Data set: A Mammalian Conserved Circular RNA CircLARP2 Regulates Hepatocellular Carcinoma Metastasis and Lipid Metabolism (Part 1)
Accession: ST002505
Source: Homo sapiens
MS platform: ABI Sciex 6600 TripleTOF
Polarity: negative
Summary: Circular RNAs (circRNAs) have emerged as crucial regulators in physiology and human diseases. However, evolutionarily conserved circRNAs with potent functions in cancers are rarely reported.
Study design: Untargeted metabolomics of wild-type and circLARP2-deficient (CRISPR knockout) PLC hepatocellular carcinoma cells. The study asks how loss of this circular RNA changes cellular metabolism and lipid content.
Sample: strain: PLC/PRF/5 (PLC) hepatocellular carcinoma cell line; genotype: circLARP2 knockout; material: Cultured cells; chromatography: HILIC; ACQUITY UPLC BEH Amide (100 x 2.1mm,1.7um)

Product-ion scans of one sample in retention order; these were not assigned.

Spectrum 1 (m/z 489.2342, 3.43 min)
87.9726 | 339; 140.9713 | 339; 142.9703 | 339; 193.9834 | 1000; 195.9689 | 169; 246.9849 | 169;
248.9764 | 169; 299.9750 | 169; 301.9763 | 339; 453.1920 | 169; 459.2245 | 339; 489.2357 | 169

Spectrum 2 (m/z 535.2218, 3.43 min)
142.9703 | 500; 195.9768 | 500; 281.2338 | 500; 469.2272 | 1000; 469.2485 | 1000; 499.1627 | 500;
499.2349 | 500; 499.2631 | 500; 518.1604 | 500

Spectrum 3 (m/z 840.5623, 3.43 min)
92.9287 | 1000; 417.2406 | 1000; 553.9811 | 1000; 576.5502 | 1000; 588.5217 | 1000; 648.4269 | 1000;
753.5468 | 1000

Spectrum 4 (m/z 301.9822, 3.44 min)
87.9712 | 1000

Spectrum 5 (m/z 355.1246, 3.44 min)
70.9439 | 333; 72.9438 | 667; 73.0398 | 333; 87.9738 | 1000; 89.9658 | 333; 119.0537 | 333;
140.9762 | 1000; 144.9647 | 333; 193.0879 | 333; 195.9845 | 333; 237.0847 | 333; 253.0009 | 333;
258.9154 | 333; 295.0668 | 333; 301.9322 | 333

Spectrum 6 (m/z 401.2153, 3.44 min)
129.1033 | 1000; 161.0379 | 1000; 255.0883 | 1000; 357.1115 | 1000

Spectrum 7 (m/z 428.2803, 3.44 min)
70.9451 | 333; 140.9828 | 667; 142.9719 | 667; 144.9698 | 1000; 193.9773 | 333; 195.9688 | 333;
224.9486 | 333; 248.9784 | 333; 250.9689 | 333; 301.9859 | 667; 398.2568 | 333; 401.2094 | 333

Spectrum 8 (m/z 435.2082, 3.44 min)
87.9738 | 667; 89.9698 | 333; 140.9728 | 1000; 142.9685 | 333; 142.9769 | 333; 193.9734 | 333;
195.9727 | 667; 303.9817 | 333; 318.8711 | 333

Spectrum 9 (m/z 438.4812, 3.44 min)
140.9762 | 500; 142.9719 | 1000; 144.9647 | 1000; 195.9727 | 1000; 243.1135 | 500; 311.1402 | 500

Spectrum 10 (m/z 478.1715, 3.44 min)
92.9178 | 333; 92.9300 | 333; 152.8757 | 333; 212.8360 | 333; 267.0753 | 1000

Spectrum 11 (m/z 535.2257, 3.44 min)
94.9222 | 500; 281.2407 | 500; 298.1571 | 500; 342.1364 | 500; 469.2268 | 1000; 469.2481 | 1000

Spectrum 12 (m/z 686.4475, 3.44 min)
270.7944 | 1000; 469.2481 | 1000; 496.6070 | 1000

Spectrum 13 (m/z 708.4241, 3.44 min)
92.9273 | 500; 268.7911 | 500; 324.7594 | 500; 656.3580 | 500; 670.3198 | 500; 686.3967 | 1000;
687.5347 | 500

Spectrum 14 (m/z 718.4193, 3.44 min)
92.9273 | 1000; 322.7292 | 1000; 709.3508 | 1000; 718.4137 | 1000

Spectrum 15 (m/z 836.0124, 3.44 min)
152.9991 | 402; 241.0126 | 201; 281.2501 | 201; 283.2614 | 402; 284.2650 | 201; 419.2432 | 201;
419.2720 | 402; 420.2508 | 201; 463.2165 | 201; 516.0001 | 201; 516.6610 | 201; 532.9647 | 201;
551.3315 | 201; 552.0015 | 201; 568.9934 | 402; 586.5186 | 201; 646.4742 | 201; 718.4438 | 201;
718.4852 | 201; 748.5018 | 804; 749.4862 | 1000; 749.5093 | 1000

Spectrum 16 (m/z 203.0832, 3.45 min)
144.8666 | 1000

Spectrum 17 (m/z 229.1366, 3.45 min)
42.0024 | 667; 56.9816 | 333; 57.9755 | 667; 59.9696 | 667; 74.0242 | 1000; 74.9909 | 333;
94.9209 | 333; 128.0167 | 333; 142.0158 | 333; 186.0078 | 333

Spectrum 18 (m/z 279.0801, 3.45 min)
41.9978 | 500; 91.0567 | 1000; 93.0384 | 500; 135.0259 | 500; 135.0389 | 1000; 146.8674 | 500;
200.0498 | 500; 224.9444 | 500; 267.0730 | 500

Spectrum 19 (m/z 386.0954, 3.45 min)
42.0024 | 609; 74.0278 | 152; 91.0553 | 304; 95.0222 | 152; 130.0918 | 152; 141.0312 | 304;
158.0598 | 609; 191.0821 | 152; 201.0646 | 152; 229.1322 | 1000; 229.1450 | 457; 241.0584 | 152;
255.0815 | 304; 272.1418 | 761; 291.2104 | 152; 340.2210 | 152

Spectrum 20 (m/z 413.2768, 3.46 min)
73.0386 | 143; 130.0902 | 286; 134.0464 | 143; 135.0324 | 428; 142.9719 | 143; 144.9748 | 286;
212.0823 | 143; 229.1344 | 428; 255.0883 | 1000; 256.0924 | 286; 257.0895 | 286; 272.1256 | 143;
272.1465 | 143; 279.0089 | 143; 293.0525 | 143; 351.2857 | 143; 375.1347 | 286; 376.1042 | 143;
413.2745 | 286

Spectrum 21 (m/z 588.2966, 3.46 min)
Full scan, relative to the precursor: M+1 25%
96.9605 | 317; 140.0102 | 106; 255.0860 | 211; 255.0950 | 106; 264.7816 | 211; 410.9868 | 106;
465.2843 | 211; 508.3079 | 317; 508.3395 | 1000; 508.3617 | 317; 509.3158 | 106; 509.3506 | 106

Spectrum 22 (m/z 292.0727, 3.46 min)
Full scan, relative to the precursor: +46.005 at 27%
92.0259 | 29; 108.0194 | 49; 135.0307 | 1000; 149.0500 | 20; 231.0504 | 29; 267.0775 | 51

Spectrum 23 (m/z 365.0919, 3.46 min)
98.0302 | 500; 135.0291 | 1000; 229.0513 | 500; 267.0729 | 500; 292.0670 | 500

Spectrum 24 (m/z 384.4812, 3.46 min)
87.9725 | 500; 89.9658 | 500; 92.9245 | 500; 94.9208 | 500; 140.9778 | 1000; 142.9685 | 500;
144.9663 | 500; 195.9687 | 500

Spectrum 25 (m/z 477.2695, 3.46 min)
164.1447 | 333; 179.0787 | 1000; 329.2287 | 1000; 433.2135 | 333; 441.2935 | 333; 477.2658 | 1000

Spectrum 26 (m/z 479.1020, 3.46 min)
135.0275 | 1000; 142.9735 | 1000; 179.0843 | 1000; 223.0054 | 500; 255.0859 | 1000; 292.1582 | 500;
293.0644 | 1000; 343.0856 | 500; 460.9902 | 500

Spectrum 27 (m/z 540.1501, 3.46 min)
293.0572 | 500; 317.0494 | 500; 354.9850 | 500; 366.1589 | 1000; 384.1611 | 500; 479.2509 | 1000

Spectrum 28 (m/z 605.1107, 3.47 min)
87.9698 | 99; 113.0284 | 297; 140.9745 | 99; 175.0179 | 99; 272.0745 | 198; 293.0596 | 99;
346.1218 | 99; 356.9866 | 198; 384.9795 | 99; 407.9755 | 99; 408.9837 | 198; 409.9760 | 99;
429.0764 | 1000; 430.0695 | 99; 435.4567 | 99; 435.4831 | 99; 436.4806 | 99; 462.9745 | 99;
569.1172 | 198; 569.2111 | 99

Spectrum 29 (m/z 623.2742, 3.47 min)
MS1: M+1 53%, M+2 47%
140.9695 | 71; 142.9702 | 142; 195.9825 | 71; 197.9664 | 71; 246.9692 | 71; 301.1245 | 71;
301.9858 | 71; 302.9755 | 71; 355.9811 | 213; 356.9760 | 71; 357.9695 | 71; 383.4701 | 71;
405.9799 | 71; 407.9784 | 71; 409.9789 | 142; 429.0734 | 142; 436.4806 | 142; 462.9926 | 142;
557.2894 | 1000; 558.2750 | 142; 587.2945 | 284; 604.9899 | 142

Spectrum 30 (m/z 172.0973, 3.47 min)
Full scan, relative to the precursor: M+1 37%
99.9244 | 500; 130.0373 | 500; 130.0854 | 1000; 134.8920 | 500; 157.0368 | 500

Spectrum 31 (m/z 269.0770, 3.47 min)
74.0266 | 35; 92.0259 | 69; 92.9272 | 339; 93.0221 | 35; 94.0235 | 35; 94.9249 | 104;
99.0205 | 35; 108.0165 | 35; 110.0235 | 35; 135.0307 | 1000; 136.0384 | 250; 137.0334 | 194;
153.1016 | 69; 185.0909 | 35; 197.0915 | 69; 269.0790 | 104

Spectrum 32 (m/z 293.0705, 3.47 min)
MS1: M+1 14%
43.0009 | 172; 78.9589 | 129; 79.9546 | 86; 92.0219 | 43; 92.9313 | 86; 95.0208 | 43;
96.9550 | 172; 106.0439 | 43; 108.0209 | 86; 135.0291 | 1000; 151.0276 | 298; 159.0328 | 43;
161.0272 | 43; 179.0336 | 43; 186.0250 | 86; 189.0344 | 43; 201.0466 | 129; 201.1044 | 43;
231.0483 | 172; 231.0632 | 86; 249.0626 | 86; 293.0668 | 172

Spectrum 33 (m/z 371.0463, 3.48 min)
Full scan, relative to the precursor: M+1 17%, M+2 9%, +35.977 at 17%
92.0300 | 56; 95.0139 | 28; 111.0576 | 28; 135.0307 | 1000; 136.0286 | 56; 201.0327 | 28;
227.0525 | 28; 231.0504 | 28; 231.0611 | 28; 248.0104 | 28; 267.0752 | 399; 371.0499 | 28

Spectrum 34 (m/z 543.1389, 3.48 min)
135.0291 | 1000; 193.9753 | 250; 195.9746 | 250; 248.9850 | 500; 271.0603 | 250; 299.9844 | 250;
301.9833 | 250; 303.9718 | 250; 335.0674 | 250; 371.0445 | 500; 407.0990 | 500; 455.2609 | 250;
493.3213 | 250; 543.1335 | 750

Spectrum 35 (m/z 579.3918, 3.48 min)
271.0557 | 1000

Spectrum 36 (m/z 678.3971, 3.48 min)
140.9711 | 250; 171.0973 | 250; 283.2589 | 250; 307.0984 | 500; 419.2402 | 250; 419.2603 | 250;
491.4661 | 250; 517.9871 | 500; 518.9662 | 250; 579.3770 | 1000; 580.3751 | 250; 591.3605 | 1000;
591.3844 | 500; 678.3909 | 1000

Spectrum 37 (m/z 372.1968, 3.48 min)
42.0005 | 108; 74.0241 | 108; 92.0259 | 54; 108.0194 | 54; 135.0274 | 54; 136.0301 | 108;
151.0275 | 1000; 157.0525 | 54; 165.0351 | 108; 203.0759 | 54; 271.0555 | 54; 277.1949 | 271;
283.0602 | 54; 294.1983 | 54; 294.2152 | 271; 326.2117 | 108; 338.2125 | 162; 342.2037 | 108

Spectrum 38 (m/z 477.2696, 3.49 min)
87.9738 | 114; 88.0397 | 228; 135.0258 | 114; 140.9727 | 228; 142.9701 | 114; 143.0457 | 114;
174.0525 | 114; 179.0824 | 455; 201.1242 | 114; 255.0903 | 1000; 256.0899 | 228; 257.0848 | 114;
270.0710 | 114; 270.2118 | 114; 281.2451 | 114; 296.0570 | 114; 327.2378 | 114; 329.2362 | 228;
344.2264 | 341; 375.1099 | 114; 388.2145 | 114; 433.2455 | 114

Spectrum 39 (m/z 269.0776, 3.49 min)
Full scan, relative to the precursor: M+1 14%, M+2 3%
92.0299 | 129; 92.9312 | 129; 94.9249 | 43; 98.9533 | 43; 108.0237 | 129; 135.0339 | 1000;
136.0334 | 442; 137.0350 | 653

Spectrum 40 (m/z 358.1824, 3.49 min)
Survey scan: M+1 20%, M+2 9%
42.0005 | 500; 72.9389 | 250; 74.0217 | 750; 87.9724 | 250; 89.9738 | 500; 91.9639 | 250;
92.9312 | 250; 125.9440 | 250; 127.9403 | 250; 135.0192 | 500; 135.0307 | 750; 136.0318 | 250;
137.0267 | 250; 137.0366 | 250; 140.9694 | 250; 142.9701 | 250; 144.9663 | 250; 263.1719 | 500;
263.1901 | 750; 280.2069 | 500; 312.1917 | 1000; 324.1820 | 750

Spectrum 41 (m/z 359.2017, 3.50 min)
59.0158 | 333; 70.9450 | 333; 72.9965 | 333; 74.0278 | 667; 87.9738 | 333; 89.9684 | 667;
119.0475 | 333; 127.9467 | 667; 142.9701 | 667; 144.9764 | 1000; 151.0344 | 333; 189.0653 | 333;
263.1742 | 667; 263.1833 | 1000; 264.1781 | 1000; 280.1951 | 333; 281.2169 | 333; 313.1980 | 333;
325.1821 | 333; 325.1999 | 333

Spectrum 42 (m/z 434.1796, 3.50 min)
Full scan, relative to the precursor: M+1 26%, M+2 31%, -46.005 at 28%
70.9427 | 43; 87.9724 | 87; 89.9698 | 43; 94.9208 | 43; 96.9660 | 43; 140.9811 | 130;
142.9734 | 87; 184.1134 | 43; 193.9811 | 217; 195.9745 | 87; 197.9722 | 43; 212.0699 | 43;
212.0822 | 87; 230.1115 | 43; 241.0669 | 43; 241.0800 | 43; 255.0880 | 1000; 255.1397 | 130;
256.0810 | 87; 366.1883 | 87; 375.1344 | 217; 398.1976 | 130

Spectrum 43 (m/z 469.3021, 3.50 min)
88.0423 | 400; 96.0109 | 1000; 98.0246 | 200; 144.9696 | 200; 168.0325 | 200; 185.0526 | 600;
272.2343 | 200; 283.2399 | 1000; 337.1512 | 200; 380.2491 | 800; 398.2088 | 200; 469.3025 | 400

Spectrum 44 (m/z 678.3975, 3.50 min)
125.9424 | 60; 152.9972 | 60; 168.0325 | 60; 171.0991 | 60; 171.1082 | 60; 185.0507 | 60;
197.9643 | 60; 283.2257 | 60; 283.2446 | 120; 283.2588 | 120; 307.0786 | 60; 307.0933 | 180;
372.1494 | 60; 373.1503 | 60; 408.9863 | 60; 419.2083 | 60; 419.2572 | 300; 437.2587 | 120;
469.3025 | 120; 591.3602 | 1000; 592.3652 | 120; 678.3979 | 503

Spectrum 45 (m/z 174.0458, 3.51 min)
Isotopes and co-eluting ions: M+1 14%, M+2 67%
99.9272 | 1000; 134.8920 | 500

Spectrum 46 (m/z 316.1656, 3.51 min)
92.0300 | 14; 129.0968 | 14; 135.0340 | 1000; 149.0431 | 14; 158.0579 | 14; 177.0462 | 14;
266.2400 | 27; 267.0729 | 380

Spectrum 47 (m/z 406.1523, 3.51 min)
87.9712 | 127; 123.9462 | 254; 135.0242 | 127; 135.0323 | 381; 140.9728 | 127; 142.0710 | 127;
267.0706 | 1000; 370.0491 | 127; 371.0471 | 127

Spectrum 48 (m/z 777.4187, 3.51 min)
212.0843 | 105; 241.0692 | 105; 254.2921 | 35; 255.0859 | 1000; 257.1029 | 35; 375.1264 | 70;
375.1454 | 35; 777.4231 | 472

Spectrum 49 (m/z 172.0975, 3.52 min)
130.0998 | 1000

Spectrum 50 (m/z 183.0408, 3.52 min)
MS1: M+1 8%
41.9997 | 109; 54.0370 | 327; 111.0591 | 327; 124.0275 | 218; 139.0558 | 1000

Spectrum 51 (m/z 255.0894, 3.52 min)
41.9969 | 500; 98.0219 | 500; 130.0629 | 500; 139.0889 | 500; 203.0800 | 1000; 203.0880 | 500

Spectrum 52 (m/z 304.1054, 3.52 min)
92.0219 | 18; 108.0223 | 33; 135.0307 | 1000; 136.0335 | 165; 149.0448 | 14; 172.0599 | 47;
267.0798 | 23; 268.0704 | 130

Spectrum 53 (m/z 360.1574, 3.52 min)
46.9945 | 333; 58.0301 | 333; 74.0230 | 667; 92.9245 | 333; 94.9222 | 333; 143.1163 | 333;
148.0276 | 333; 169.0943 | 1000; 169.1016 | 333; 178.0779 | 333; 187.1113 | 333; 226.0859 | 333;
226.1556 | 667; 227.0567 | 333; 263.1697 | 667; 273.1022 | 333; 274.1645 | 333

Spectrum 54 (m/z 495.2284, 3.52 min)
116.0676 | 62; 163.0789 | 62; 255.0882 | 1000; 257.0849 | 62; 375.1210 | 62; 451.1956 | 250;
459.2270 | 62

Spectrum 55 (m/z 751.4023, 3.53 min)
92.0274 | 39; 108.0210 | 24; 135.0309 | 1000; 149.0467 | 14; 267.0732 | 29

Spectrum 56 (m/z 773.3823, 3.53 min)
171.0975 | 101; 241.0106 | 101; 262.7917 | 101; 307.0864 | 101; 417.2578 | 101; 643.6375 | 101;
686.4670 | 304; 686.4965 | 203; 751.3613 | 304; 751.4036 | 841; 752.3669 | 101; 752.4131 | 101;
773.3781 | 1000

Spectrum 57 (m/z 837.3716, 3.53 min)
283.2687 | 105; 330.2599 | 105; 516.0004 | 105; 517.3195 | 105; 533.6335 | 105; 534.3284 | 262;
535.0009 | 157; 535.6609 | 105; 550.6293 | 105; 551.9886 | 105; 552.6490 | 210; 552.6755 | 105;
553.3231 | 105; 569.0005 | 105; 570.3185 | 105; 570.9965 | 105; 697.3520 | 157; 727.3602 | 157;
750.5180 | 307; 757.3470 | 210; 771.3826 | 210; 801.3990 | 1000

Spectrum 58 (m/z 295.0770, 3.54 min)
59.0159 | 333; 74.0182 | 333; 93.0357 | 333; 97.0353 | 333; 111.0563 | 1000; 119.0446 | 333;
133.0559 | 333; 148.0756 | 667; 155.0447 | 333; 174.0527 | 333; 174.0917 | 333; 180.0693 | 333;
202.0722 | 667; 217.0966 | 667; 249.0828 | 333

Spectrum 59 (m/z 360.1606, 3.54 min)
46.9993 | 1000; 72.9486 | 333; 74.0279 | 667; 142.9753 | 333; 143.1098 | 333; 148.0158 | 333;
148.0277 | 333; 158.0528 | 333; 169.1328 | 333; 178.0837 | 667; 187.1077 | 333; 209.1257 | 333;
226.1558 | 667; 249.0828 | 667

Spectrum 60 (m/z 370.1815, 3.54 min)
78.9565 | 250; 135.0325 | 1000; 213.0371 | 250; 231.0464 | 250; 324.1926 | 500; 327.0349 | 250;
370.1846 | 250

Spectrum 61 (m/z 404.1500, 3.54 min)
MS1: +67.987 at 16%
138.0569 | 1000; 152.8828 | 333; 169.0890 | 333; 181.0530 | 333; 189.0752 | 667; 213.0945 | 333;
255.0795 | 333; 324.1724 | 333; 360.1559 | 333; 368.1652 | 333

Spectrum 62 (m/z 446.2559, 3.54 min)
72.9426 | 333; 89.9699 | 333; 90.9870 | 1000; 134.9672 | 333; 142.9703 | 333; 178.9680 | 1000;
195.9807 | 667; 197.9745 | 333; 213.0863 | 333; 250.9780 | 333; 303.9745 | 333; 364.2849 | 333

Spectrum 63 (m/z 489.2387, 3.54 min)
116.0738 | 68; 140.9746 | 46; 141.0697 | 46; 142.9753 | 91; 173.0938 | 91; 189.0675 | 466;
193.9735 | 46; 195.9787 | 46; 242.1856 | 68; 248.9852 | 46; 250.9892 | 46; 286.1755 | 91;
301.9885 | 46; 302.1668 | 46; 303.1324 | 68; 303.1471 | 46; 342.1497 | 46; 356.9922 | 46;
373.2242 | 46; 385.2170 | 46; 415.2281 | 46; 459.2244 | 1000
